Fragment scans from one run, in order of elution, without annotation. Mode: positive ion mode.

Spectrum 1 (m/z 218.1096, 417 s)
(218.109 999)
(203.086 216)
(176.972 25)
(128.951 16)
(194.943 14)
(177.007 10)
(149.012 10)
(153.937 9)
(135.927 8)
(157.113 6)
(202.078 5)

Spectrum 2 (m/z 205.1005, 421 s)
(205.101 999)
(163.941 179)
(113.964 111)
(128.951 69)
(203.085 69)
(190.078 49)
(181.951 39)
(105.935 37)
(186.957 29)
(131.974 28)
(123.945 24)
(55.935 21)
(52.069 16)

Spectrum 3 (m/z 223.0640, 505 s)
(199.997 999)
(223.064 800)
(176.981 760)
(140.962 215)
(158.972 200)
(181.986 170)
(149.024 141)
(209.012 85)
(112.967 84)
(171.015 72)
(91.058 53)
(202.137 43)
(115.132 43)
(72.974 38)

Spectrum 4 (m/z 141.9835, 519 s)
(118.968 999)
(113.107 198)
(100.957 165)
(59.931 110)
(99.100 80)
(70.066 60)
(59.961 55)
(86.004 52)
(101.060 47)
(78.991 45)
(84.065 38)
(53.024 35)

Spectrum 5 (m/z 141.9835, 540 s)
(118.968 999)
(100.957 180)
(59.931 155)
(113.108 127)
(87.002 70)
(70.066 44)
(96.081 36)
(90.953 32)
(59.915 29)

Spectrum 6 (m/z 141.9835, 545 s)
(118.968 999)
(100.957 219)
(113.107 113)
(59.931 103)
(71.069 71)
(86.004 67)
(141.983 61)
(97.084 50)
(72.081 39)
(101.025 38)
(59.961 35)

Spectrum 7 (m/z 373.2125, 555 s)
(74.097 999)
(268.097 537)
(286.108 230)
(300.124 141)

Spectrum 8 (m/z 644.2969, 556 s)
(268.097 999)
(300.123 448)
(286.108 322)

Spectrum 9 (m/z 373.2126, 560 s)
(74.097 999)
(268.097 517)
(286.108 200)
(300.123 133)

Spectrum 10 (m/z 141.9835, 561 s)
(118.967 999)
(100.957 196)
(113.107 164)
(59.931 133)
(141.983 63)
(87.002 44)
(125.115 42)
(86.004 41)
(117.038 36)
(97.065 35)
(72.081 34)
(76.998 33)
(96.081 32)
(72.045 30)
(64.914 26)

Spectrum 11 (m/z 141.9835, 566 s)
(118.968 999)
(100.957 232)
(59.931 152)
(113.107 123)
(128.963 49)
(141.983 49)
(70.066 34)
(59.962 32)
(60.045 31)

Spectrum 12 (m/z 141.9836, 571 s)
(118.968 999)
(100.957 249)
(59.931 114)
(113.108 112)
(141.984 99)
(87.002 42)
(86.004 42)
(98.014 37)
(70.066 31)
(99.989 30)
(53.941 25)
(57.999 25)

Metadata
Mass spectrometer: Q Exactive
Method: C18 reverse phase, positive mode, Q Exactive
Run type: pooled QC
Data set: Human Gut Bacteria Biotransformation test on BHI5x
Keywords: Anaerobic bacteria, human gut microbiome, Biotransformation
